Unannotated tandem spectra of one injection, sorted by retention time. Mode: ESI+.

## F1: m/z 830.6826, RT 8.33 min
[184.0735,100]|[185.0765,15]|[277.2153,10]|[519.4391,38]|[531.4020,18]
[533.4188,43]|[535.4311,7]|[557.4175,16]|[559.4332,9]|[575.5022,16]
[587.4647,5]|[601.5219,6]|[613.4806,43]|[742.5654,9]|[795.6478,7]
[812.6486,6]|[812.6970,6]|[813.6582,99]

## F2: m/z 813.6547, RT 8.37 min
[179.1428,2]|[184.0731,4]|[277.2162,14]|[339.2892,1]|[341.3042,1]
[519.4397,25]|[521.4562,3]|[531.4024,6]|[533.4188,20]|[557.4171,5]
[559.4341,8]|[575.5015,4]|[585.4493,2]|[587.4631,5]|[613.4804,34]
[615.4955,3]|[795.6602,2]|[813.6584,100]

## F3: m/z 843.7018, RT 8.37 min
[184.0731,2]|[195.0357,6]|[277.2157,6]|[543.4012,2]|[544.4052,3]
[545.4203,1]|[546.4221,2]|[549.4858,26]|[561.4493,12]|[587.4651,27]
[589.4810,12]|[602.5191,2]|[615.4958,14]|[719.5793,3]|[729.6030,1]
[825.6928,10]|[826.6595,8]|[843.7020,100]

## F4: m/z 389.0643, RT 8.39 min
[116.9688,36]|[134.9787,6]|[152.9891,3]|[195.0359,100]|[329.0066,2]
[371.0539,17]|[389.0642,6]

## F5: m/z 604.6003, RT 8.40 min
[217.0177,1]|[224.2368,1]|[236.2366,16]|[250.2525,3]|[252.2678,7]
[254.2466,2]|[264.2683,58]|[282.2785,11]|[340.3566,2]|[411.0449,1]
[574.5905,4]|[586.5900,16]|[602.6841,2]|[604.5985,100]

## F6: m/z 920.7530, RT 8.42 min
[489.3569,2]|[491.3720,3]|[575.5016,16]|[577.5166,9]|[587.4649,2]
[589.4809,5]|[603.4590,4]|[613.4805,9]|[621.4703,7]|[629.4756,6]
[647.4852,11]|[745.5955,7]|[867.7038,3]|[869.7190,8]|[885.7142,12]
[903.7227,8]|[909.7103,3]|[920.7525,100]

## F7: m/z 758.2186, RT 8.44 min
[147.0665,4]|[184.0739,2]|[207.0327,3]|[221.0845,6]|[266.9997,2]
[281.0517,30]|[295.1038,2]|[299.0618,2]|[326.9665,3]|[341.0180,14]
[355.0701,11]|[359.0286,1]|[415.0367,11]|[429.0887,17]|[475.0037,1]
[503.1065,23]|[741.1960,1]|[758.2195,100]

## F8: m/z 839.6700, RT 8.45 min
[179.1433,1]|[275.2004,1]|[277.2159,4]|[545.4539,13]|[547.4716,4]
[557.4172,3]|[559.4343,12]|[561.4490,5]|[577.4461,1]|[583.4375,1]
[585.4489,4]|[587.4615,1]|[601.5157,2]|[611.4659,7]|[613.4805,8]
[821.6677,2]|[837.0119,1]|[839.6744,100]

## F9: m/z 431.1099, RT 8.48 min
[116.9688,20]|[134.9793,5]|[152.9890,2]|[167.0697,3]|[195.0361,70]
[237.0835,100]|[431.1126,6]

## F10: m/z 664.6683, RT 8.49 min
[59.0643,20]|[266.2844,16]|[279.2869,2]|[284.2963,2]|[340.3568,12]
[384.1485,1]|[439.2051,1]|[440.2026,1]|[496.2700,4]|[552.3239,3]
[588.6055,13]|[606.6177,5]|[608.3901,3]|[629.5361,7]|[646.5519,1]
[646.6403,8]|[647.5480,2]|[664.6671,100]

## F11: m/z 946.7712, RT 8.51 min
[59.0644,3]|[491.3709,3]|[577.5172,10]|[601.5167,10]|[603.5316,7]
[605.5468,7]|[613.4806,5]|[615.4943,3]|[629.4749,8]|[645.4698,4]
[647.4866,14]|[673.5025,4]|[771.6100,3]|[893.7206,5]|[895.7363,5]
[911.7298,17]|[929.7410,20]|[946.7721,100]

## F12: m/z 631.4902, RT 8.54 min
[121.1020,1]|[135.1174,1]|[250.2527,1]|[251.2559,1]|[262.2530,12]
[263.2563,9]|[265.2524,1]|[275.2011,2]|[280.2636,2]|[281.2662,1]
[293.2115,24]|[294.2145,1]|[295.2183,1]|[601.6085,1]|[613.4776,1]
[613.6106,4]|[629.4921,1]|[631.4904,100]

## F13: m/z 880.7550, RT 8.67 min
[277.2171,5]|[313.2746,2]|[467.3719,4]|[507.4026,3]|[549.4861,4]
[551.5029,38]|[561.4506,8]|[563.4653,2]|[577.5178,2]|[589.4819,57]
[607.4908,2]|[617.5122,4]|[721.5963,28]|[827.7098,5]|[845.7207,33]
[862.7446,3]|[863.7243,2]|[880.7522,100]

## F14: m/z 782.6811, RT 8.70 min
[184.0737,4]|[437.3628,8]|[467.4097,6]|[481.3836,5]|[483.3634,4]
[495.4399,19]|[509.4184,47]|[523.4700,18]|[526.4167,3]|[537.4494,41]
[551.4998,3]|[565.4807,28]|[577.5134,3]|[593.5137,3]|[607.5585,2]
[747.6124,5]|[765.6568,7]|[782.6796,100]

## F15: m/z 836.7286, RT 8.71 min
[519.4383,22]|[521.4546,47]|[523.4668,3]|[537.4432,4]|[545.4544,42]
[547.4697,43]|[549.4849,29]|[563.4555,4]|[565.4734,2]|[573.4853,35]
[575.5006,14]|[591.4904,5]|[601.5174,19]|[619.5175,4]|[783.6819,10]
[801.6935,100]|[819.7006,16]|[836.7265,64]

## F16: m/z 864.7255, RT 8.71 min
[293.2109,10]|[537.4864,28]|[547.4633,17]|[548.4730,14]|[549.4776,15]
[573.4485,9]|[574.4877,14]|[575.4929,17]|[577.4441,9]|[577.5143,11]
[591.4593,45]|[600.5045,5]|[601.5089,9]|[605.4736,27]|[619.4916,5]
[811.7024,6]|[829.7142,100]|[847.7029,16]

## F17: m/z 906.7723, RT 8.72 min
[277.2158,13]|[467.3708,5]|[491.3722,30]|[493.3868,7]|[507.4021,5]
[533.4175,5]|[575.5013,4]|[577.5156,67]|[587.4905,6]|[589.4792,57]
[615.4946,78]|[747.6090,63]|[788.6719,5]|[853.7234,22]|[871.7335,61]
[888.7599,8]|[889.7406,5]|[906.7691,100]

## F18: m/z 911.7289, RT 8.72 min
[293.2111,3]|[335.2191,1]|[577.5160,1]|[601.5169,9]|[603.5315,1]
[615.4952,1]|[627.4599,1]|[629.4752,18]|[631.4910,11]|[655.4885,2]
[876.7158,1]|[893.7194,7]|[894.7226,1]|[908.8357,1]|[911.7263,100]

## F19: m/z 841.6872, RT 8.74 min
[179.1433,4]|[275.2009,1]|[277.2162,21]|[351.2522,2]|[547.4696,58]
[549.4855,4]|[559.4330,20]|[561.4489,30]|[585.4488,5]|[587.4640,35]
[589.4799,1]|[603.5314,2]|[613.4800,40]|[615.4948,10]|[823.6785,1]
[839.0193,1]|[841.6859,100]

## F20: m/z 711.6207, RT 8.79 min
[410.3346,5]|[411.3379,9]|[412.3459,11]|[413.3530,8]|[414.3555,6]
[437.3516,5]|[438.3602,6]|[465.3814,4]|[492.4129,5]|[493.4144,11]
[494.4189,11]|[521.4472,7]|[522.4521,9]|[523.4616,4]|[524.4627,6]
[577.5073,5]|[578.5106,8]|[711.6207,100]

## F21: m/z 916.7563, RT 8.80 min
[293.2117,11]|[575.5013,2]|[589.5182,31]|[601.5129,1]|[603.4623,2]
[603.5332,4]|[617.4763,32]|[619.4921,18]|[629.4766,27]|[631.4915,27]
[634.5096,1]|[643.4897,2]|[863.7122,1]|[865.7288,1]|[881.7257,12]
[898.7504,5]|[899.7311,14]|[916.7534,100]

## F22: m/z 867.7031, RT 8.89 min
[179.1438,1]|[219.1753,10]|[275.2015,7]|[277.2173,17]|[351.2529,1]
[547.4705,1]|[573.4869,30]|[575.5024,44]|[585.4501,12]|[587.4662,32]
[589.4808,18]|[611.4661,50]|[613.4811,29]|[615.4954,2]|[639.4951,1]
[849.6952,3]|[864.9553,1]|[867.7034,100]

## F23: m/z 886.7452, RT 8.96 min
[279.2323,3]|[571.4709,4]|[573.4867,48]|[575.5016,26]|[576.5064,3]
[587.4663,30]|[589.4813,100]|[591.4960,17]|[599.5021,33]|[601.5169,8]
[613.4808,20]|[615.4969,52]|[617.5085,2]|[630.4801,3]|[851.7094,6]
[868.7080,8]|[869.7191,52]|[886.7427,92]

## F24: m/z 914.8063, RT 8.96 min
[293.2115,12]|[294.2150,6]|[597.4863,17]|[599.5014,23]|[601.5162,13]
[603.5319,19]|[604.5366,35]|[615.4904,4]|[617.5065,4]|[629.4752,5]
[630.4793,11]|[631.4915,53]|[632.4951,94]|[634.5098,6]|[861.7293,4]
[879.7405,100]|[896.7400,26]|[897.7453,8]

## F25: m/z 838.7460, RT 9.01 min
[521.4556,42]|[523.4706,98]|[538.4538,8]|[539.4576,10]|[547.4711,79]
[549.4868,79]|[550.4904,8]|[551.4989,27]|[564.4681,10]|[565.4728,16]
[575.5020,43]|[577.5162,13]|[592.4995,8]|[593.5044,13]|[621.5345,6]
[803.7086,28]|[821.7171,22]|[838.7385,100]

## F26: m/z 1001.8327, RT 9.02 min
[59.0649,1]|[491.3721,1]|[492.3741,1]|[604.5386,2]|[605.5491,3]
[606.5497,6]|[615.4963,2]|[616.5016,3]|[618.5161,2]|[651.4587,1]
[653.4782,2]|[776.6440,4]|[919.7283,2]|[935.7247,27]|[941.7648,1]
[966.7852,3]|[984.7867,3]|[1001.8217,100]

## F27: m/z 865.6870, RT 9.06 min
[547.4714,6]|[548.4734,10]|[549.4863,10]|[550.4897,16]|[573.4857,12]
[574.4902,26]|[575.5012,8]|[576.5056,18]|[577.5165,4]|[578.5199,7]
[592.4946,2]|[601.5161,3]|[602.5207,6]|[609.4470,1]|[812.7180,4]
[830.7290,42]|[848.7380,7]|[865.6889,100]

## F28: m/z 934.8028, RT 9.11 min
[277.2165,7]|[493.3873,8]|[495.4038,8]|[533.4200,8]|[535.4338,8]
[603.5308,10]|[605.5477,42]|[615.4971,42]|[617.5116,40]|[635.5189,6]
[643.5273,5]|[775.6423,11]|[799.6779,4]|[881.7561,15]|[883.7622,9]
[899.7656,49]|[917.7548,7]|[934.7984,100]

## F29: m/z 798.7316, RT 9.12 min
[183.1742,17]|[217.0178,43]|[262.2532,14]|[411.0467,75]|[437.3605,27]
[439.3764,74]|[453.3940,15]|[465.3911,27]|[491.4056,36]|[493.4218,27]
[494.4942,18]|[519.4376,100]|[521.4543,31]|[547.4698,43]|[575.4985,16]
[605.0699,24]|[780.7212,86]|[798.7279,73]

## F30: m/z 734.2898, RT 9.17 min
[184.0749,31]|[437.3626,30]|[439.3746,58]|[461.3635,33]|[467.4130,33]
[481.4244,38]|[489.3931,19]|[495.4420,52]|[517.4258,57]|[519.4427,22]
[523.4766,20]|[534.5309,24]|[549.4894,26]|[551.4994,27]|[616.1744,100]
[638.1572,32]|[674.1780,20]|[674.2223,42]

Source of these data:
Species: Homo sapiens
Method: QTOF positive mode
Material: white subcutaneous adipose tissue
Study: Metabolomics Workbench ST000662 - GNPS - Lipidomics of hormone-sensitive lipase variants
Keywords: Metabolomics Workbench, ST000662, MS analysis
